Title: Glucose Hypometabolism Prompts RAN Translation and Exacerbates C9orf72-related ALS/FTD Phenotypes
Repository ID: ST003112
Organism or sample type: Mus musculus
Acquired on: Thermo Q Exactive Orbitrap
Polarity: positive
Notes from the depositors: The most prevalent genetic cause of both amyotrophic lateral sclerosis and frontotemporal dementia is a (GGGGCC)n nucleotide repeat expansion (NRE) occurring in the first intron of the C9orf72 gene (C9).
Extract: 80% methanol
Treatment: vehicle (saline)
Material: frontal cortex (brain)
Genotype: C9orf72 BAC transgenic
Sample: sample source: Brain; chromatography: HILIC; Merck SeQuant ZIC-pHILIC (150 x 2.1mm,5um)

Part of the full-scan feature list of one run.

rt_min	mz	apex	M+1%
13.17	190.156	6.0e4	-
13.17	160.096	5.6e4	-
13.17	212.105	4.6e4	-
13.17	727.120	4.5e4	-
13.17	212.085	4.2e4	-
13.17	163.139	4.0e4	-
13.17	519.177	4.0e4	-
13.17	522.007	3.0e4	-
13.17	205.154	2.9e4	-
13.17	165.065	2.8e4	-
13.17	174.148	2.3e4	-
13.17	196.125	2.2e4	-
13.17	543.989	2.1e4	-
13.17	346.123	2.1e4	-
13.17	235.079	2.1e4	-
13.17	431.175	2.1e4	-
13.17	178.035	1.9e4	-
13.17	611.182	1.9e4	-
13.17	83.063	1.8e4	-
13.17	310.168	1.7e4	-
13.17	212.081	1.7e4	-
13.17	133.085	1.7e4	-
13.17	258.205	1.7e4	-
13.17	165.139	1.6e4	-
13.19	152.056	2.9e5	7
13.19	228.195	6.2e4	-
13.19	442.041	3.6e4	-
13.19	402.020	3.1e4	-
13.19	298.186	3.1e4	-
13.19	262.050	3.0e4	-
13.19	417.160	2.8e4	-
13.19	180.101	2.8e4	-
13.19	308.108	2.6e4	-
13.19	240.142	2.3e4	-
13.19	131.089	2.3e4	-
13.19	329.073	2.2e4	-
13.19	315.157	2.2e4	-
13.19	311.089	1.9e4	-
13.19	470.142	1.9e4	-
13.19	749.101	1.8e4	-
13.19	575.150	1.6e4	-
13.19	233.173	1.6e4	-
13.19	169.133	1.5e4	-
13.19	220.117	1.4e4	-
13.21	143.117	2.3e4	-
13.21	141.090	2.2e4	-
13.21	237.195	2.2e4	-
13.21	183.061	1.6e4	-
13.23	178.992	6.8e4	-
13.23	117.065	4.2e4	-
13.23	366.095	3.7e4	-
13.23	364.083	2.2e4	-
13.23	140.010	2.0e4	-
13.23	177.065	1.8e4	-
13.23	233.058	1.8e4	-
13.23	196.117	1.6e4	-
13.23	252.107	1.5e4	-
13.25	261.036	2.6e5	7
13.25	278.062	2.4e5	-
13.25	225.015	5.6e4	-
13.25	191.065	3.7e4	-
13.25	323.089	3.1e4	-
13.25	149.080	1.8e4	-
13.27	155.117	6.2e4	-
13.27	243.026	6.1e4	-
13.27	127.039	3.7e4	-
13.27	334.123	3.2e4	-
13.27	182.092	2.1e4	-
13.27	198.075	2.0e4	-
13.27	246.133	1.8e4	-
13.27	331.001	1.6e4	-
13.27	178.122	1.6e4	-
13.30	405.008	2.3e5	9
13.30	422.034	1.9e5	9
13.30	589.042	8.8e4	-
13.30	283.018	7.9e4	-
13.30	136.021	5.2e4	-
13.30	212.083	3.2e4	-
13.30	308.071	2.6e4	-
13.30	133.076	2.4e4	-
13.30	306.074	2.0e4	-
13.30	313.174	1.9e4	-
13.30	113.045	1.9e4	-
13.30	199.143	1.6e4	-
13.30	213.047	1.6e4	-
13.30	238.091	1.6e4	-
13.30	365.206	1.5e4	-
13.30	218.102	1.4e4	-
13.32	359.084	7.7e4	-
13.32	538.082	4.8e4	-
13.32	567.060	2.5e4	-
13.32	302.062	2.2e4	-
13.32	175.143	2.1e4	-
13.32	308.075	1.7e4	-
13.32	146.103	1.7e4	-
13.32	304.247	1.7e4	-
13.34	214.179	3.2e4	-
13.34	153.077	2.5e4	-
13.34	710.218	2.1e4	-
13.34	225.122	1.8e4	-
13.36	392.286	3.1e4	-
13.36	611.024	2.3e4	-
13.36	176.070	1.7e4	-
13.36	187.096	1.6e4	-
13.36	305.000	1.6e4	-
13.38	122.081	2.7e4	-
13.38	125.090	2.5e4	-
13.38	157.169	1.6e4	-
13.40	232.117	1.8e4	-
13.40	219.174	1.8e4	-
13.40	171.138	1.5e4	-
13.42	126.074	2.6e4	-
13.42	85.076	1.7e4	-
13.42	169.133	1.6e4	-
13.42	166.107	1.6e4	-
13.47	278.099	5.8e4	-
13.47	744.080	2.4e4	-
13.47	214.070	2.1e4	-
13.47	354.284	1.8e4	-
13.47	224.127	1.4e4	-
13.49	299.084	2.1e5	12
13.49	183.974	6.9e4	-
13.49	170.092	4.3e4	-
13.49	96.063	2.4e4	-
13.49	130.154	1.7e4	-
13.49	163.141	1.5e4	-
13.51	277.089	4.3e4	-
13.51	508.001	4.2e4	-
13.51	488.189	3.8e4	-
13.51	160.133	1.5e4	-
13.51	404.864	1.5e4	-
13.53	120.102	5.0e4	-
13.53	260.076	4.6e4	-
13.53	320.108	3.0e4	-
13.53	108.044	2.2e4	-
13.53	321.066	2.1e4	-
13.53	183.112	1.8e4	-
13.56	197.091	1.8e4	-
13.56	218.211	1.7e4	-
13.58	375.937	1.5e4	-
13.60	191.113	3.2e4	-
13.62	305.000	2.4e4	-
13.62	402.976	1.9e4	-
13.64	189.098	3.7e4	-
13.64	710.076	3.6e4	-
13.64	709.790	2.7e4	-
13.64	83.063	1.5e4	-
13.67	263.086	2.0e5	11
13.67	375.113	4.8e4	-
13.67	290.097	2.4e4	-
13.67	137.059	1.4e4	-
13.69	270.147	3.9e4	-
13.69	126.102	3.4e4	-
13.69	315.157	2.1e4	-
13.69	106.065	1.8e4	-
13.69	195.112	1.8e4	-
13.69	828.420	1.7e4	-
13.71	163.139	3.3e4	-
13.71	519.177	2.4e4	-
13.71	232.169	2.0e4	-
13.71	657.121	1.9e4	-
13.73	307.082	1.8e5	26
13.73	635.139	1.1e5	24
13.73	230.124	3.9e4	-
13.73	306.092	2.7e4	-
13.75	176.037	2.2e4	-
13.80	249.071	1.0e5	-
13.80	274.013	2.2e4	-
13.80	188.139	2.1e4	-
13.80	828.087	2.0e4	-
13.82	655.167	2.2e4	-
13.82	193.097	1.8e4	-
13.86	509.153	2.4e4	-
13.86	169.133	1.6e4	-
13.86	331.943	1.5e4	-
13.89	142.948	1.4e5	-
13.91	157.080	3.9e4	-
13.91	150.091	3.1e4	-
13.91	340.883	1.6e4	-
13.93	175.118	2.4e4	-
13.95	189.134	2.6e5	7
13.95	261.951	2.1e4	-
13.95	146.018	1.7e4	-
13.95	130.061	1.6e4	-
13.95	242.230	1.5e4	-
13.98	220.925	5.2e4	-
13.98	133.104	4.9e4	-
13.98	246.921	1.9e4	-
13.98	239.027	1.7e4	-
13.98	79.989	1.5e4	-
14.00	133.091	1.9e4	-
14.00	142.097	1.6e4	-
14.02	238.037	2.1e5	-
14.02	400.886	1.9e4	-
14.04	203.150	5.3e4	-
14.04	322.909	2.5e4	-
14.04	183.061	2.1e4	-
14.04	146.165	1.7e4	-
14.04	195.112	1.6e4	-
14.06	590.087	3.5e4	-
14.06	134.094	2.0e4	-
14.09	167.045	1.5e4	-
14.11	247.177	2.4e4	-
14.11	179.081	2.2e4	-
14.11	182.092	1.7e4	-
14.11	375.937	1.6e4	-
14.11	152.106	1.5e4	-
14.13	336.139	1.6e5	14
14.13	350.154	4.6e4	-
14.13	612.179	3.0e4	-
14.13	166.050	2.2e4	-
14.15	322.123	1.1e5	-
14.15	437.186	8.9e4	-
14.15	475.202	8.7e4	-
14.15	241.154	5.8e4	-
14.15	133.105	5.3e4	-
14.15	250.050	4.8e4	-
14.15	366.149	4.1e4	-
14.15	378.186	4.0e4	-
14.15	516.184	2.7e4	-
14.15	452.149	2.6e4	-
14.15	143.126	2.4e4	-
14.15	378.149	2.3e4	-
14.15	195.087	2.2e4	-
14.15	315.157	2.2e4	-
14.15	365.206	2.0e4	-
14.15	392.165	1.6e4	-
14.15	131.089	1.4e4	-
14.17	408.160	2.8e5	19
14.17	114.055	6.5e4	-
14.17	70.129	6.2e4	-
14.17	609.186	5.6e4	-
14.17	447.038	5.2e4	-
14.17	647.142	4.2e4	-
14.17	626.213	3.8e4	-
14.17	241.081	3.7e4	-
14.17	653.150	3.2e4	-
14.17	70.128	2.5e4	-
14.17	365.035	2.4e4	-
14.17	244.190	2.4e4	-
14.17	159.099	2.0e4	-
14.17	195.076	1.9e4	-
14.17	354.284	1.8e4	-
14.17	208.074	1.7e4	-
14.17	113.034	1.7e4	-
14.17	418.155	1.6e4	-
14.17	245.070	1.5e4	-
14.19	287.086	1.6e5	-
14.19	349.060	1.6e5	12
14.19	363.149	1.4e5	-
14.19	451.165	4.4e4	-
14.19	269.076	4.3e4	-
14.19	212.105	3.4e4	-
14.19	428.035	3.2e4	-
14.19	161.120	2.8e4	-
14.19	123.594	2.6e4	-
14.19	389.075	2.4e4	-
14.19	136.039	2.3e4	-
14.19	163.086	2.3e4	-
14.19	236.072	1.9e4	-
14.19	123.099	1.8e4	-
14.19	76.273	1.7e4	-
14.19	212.081	1.7e4	-
14.21	305.082	4.9e4	-
14.21	158.044	4.9e4	-
14.21	163.139	3.5e4	-
14.21	775.209	3.3e4	-
14.21	154.049	2.4e4	-
14.21	388.108	2.1e4	-
14.21	373.320	1.9e4	-
14.21	215.093	1.8e4	-
14.21	611.183	1.8e4	-
14.21	88.039	1.6e4	-
14.23	245.076	4.3e4	-
14.23	371.042	3.7e4	-
14.23	667.080	2.7e4	-
14.23	145.108	2.5e4	-
14.23	161.092	2.0e4	-
14.23	180.065	1.7e4	-
14.23	320.108	1.7e4	-
14.23	190.049	1.6e4	-
14.23	193.097	1.5e4	-
14.25	376.999	4.9e4	-
14.25	372.214	2.3e4	-
14.25	118.065	1.8e4	-
14.25	260.171	1.8e4	-
14.28	372.044	9.4e4	-
14.28	285.068	2.2e4	-
14.28	199.169	1.9e4	-
14.30	263.086	2.3e5	10
14.30	183.109	3.7e4	-
14.30	259.189	1.7e4	-
14.32	162.125	6.3e4	-
14.32	149.059	3.1e4	-
14.32	218.149	2.2e4	-
14.32	147.983	1.9e4	-
14.32	148.086	1.9e4	-
14.32	146.165	1.7e4	-
14.34	163.139	3.5e4	-
14.34	166.107	1.8e4	-
14.36	247.096	2.6e4	-
14.36	225.123	1.6e4	-
14.36	106.065	1.4e4	-
14.38	72.081	7.1e4	-
14.38	161.137	2.3e4	-
14.38	137.059	1.5e4	-
14.38	300.891	1.4e4	-
14.41	291.081	6.1e4	-
14.41	168.113	1.7e4	-
14.41	621.317	1.6e4	-
14.43	249.071	9.8e4	-
14.43	313.063	5.2e4	-
14.43	709.933	3.7e4	-
14.43	710.219	2.8e4	-
14.43	121.076	2.4e4	-
14.43	271.052	1.9e4	-
14.43	331.001	1.9e4	-
14.45	308.019	3.4e4	-
14.47	171.138	1.6e4	-
14.47	146.060	1.6e4	-
14.50	714.641	2.6e4	-
14.50	101.096	1.5e4	-
14.50	186.168	1.4e4	-
14.52	606.082	1.1e5	21
14.52	253.179	2.5e4	-
14.52	191.081	1.8e4	-
14.52	196.096	1.6e4	-
14.54	466.012	4.4e4	-
14.54	122.027	2.9e4	-
14.54	212.105	2.0e4	-
14.54	313.175	1.7e4	-
14.54	130.061	1.6e4	-
14.56	628.064	2.1e4	-
14.56	304.247	1.8e4	-
14.56	233.174	1.5e4	-
14.59	142.938	6.9e4	-
14.59	183.965	6.5e4	-
14.59	360.011	3.2e4	-
14.59	262.896	1.8e4	-
14.59	308.071	1.6e4	-
14.61	164.920	4.5e4	-
14.61	152.056	2.3e4	-
14.63	338.029	1.9e5	8
14.63	103.955	1.5e4	-
14.63	262.887	1.5e4	-
14.65	195.113	1.4e4	-
14.67	356.074	3.5e4	-
14.67	133.086	1.6e4	-
14.70	194.048	3.1e4	-
14.70	179.048	2.4e4	-
14.70	184.133	1.8e4	-
14.70	113.034	1.7e4	-
14.72	113.045	1.9e4	-
14.79	174.123	3.7e4	-
14.79	258.205	1.8e4	-
14.79	270.057	1.6e4	-
14.79	165.139	1.4e4	-
14.81	226.164	1.6e4	-
14.83	257.099	4.1e4	-
14.83	218.211	1.8e4	-
14.85	75.055	1.6e4	-
14.85	169.133	1.6e4	-
14.85	115.063	1.6e4	-
14.85	246.155	1.5e4	-
14.88	108.068	1.7e4	-
14.88	79.990	1.5e4	-
14.90	147.105	4.5e4	-
14.90	325.160	2.3e4	-
14.90	158.922	2.1e4	-
14.90	223.058	2.0e4	-
14.90	309.164	1.9e4	-
14.90	160.133	1.8e4	-
14.90	196.117	1.6e4	-
14.90	182.138	1.6e4	-
14.90	199.144	1.6e4	-
14.90	130.061	1.4e4	-
14.92	97.039	3.2e4	-
14.92	709.933	2.8e4	-
14.92	168.101	1.9e4	-
14.94	147.106	6.1e4	-
14.94	197.092	1.8e4	-
14.94	163.142	1.7e4	-
14.97	232.164	4.6e4	-
14.99	152.070	8.4e4	-
14.99	527.032	3.1e4	-
14.99	141.102	2.7e4	-
14.99	200.127	1.9e4	-
15.01	406.144	2.4e4	-
15.01	137.059	1.7e4	-
15.01	219.174	1.6e4	-
15.01	242.230	1.5e4	-
15.03	289.052	2.1e4	-
15.03	209.138	2.1e4	-
15.03	256.174	1.5e4	-
15.05	358.199	1.9e5	13
15.05	169.094	8.0e4	-
15.05	212.148	5.6e4	-
15.05	152.099	2.5e4	-
15.08	195.122	1.9e5	-
15.08	191.076	1.2e5	-
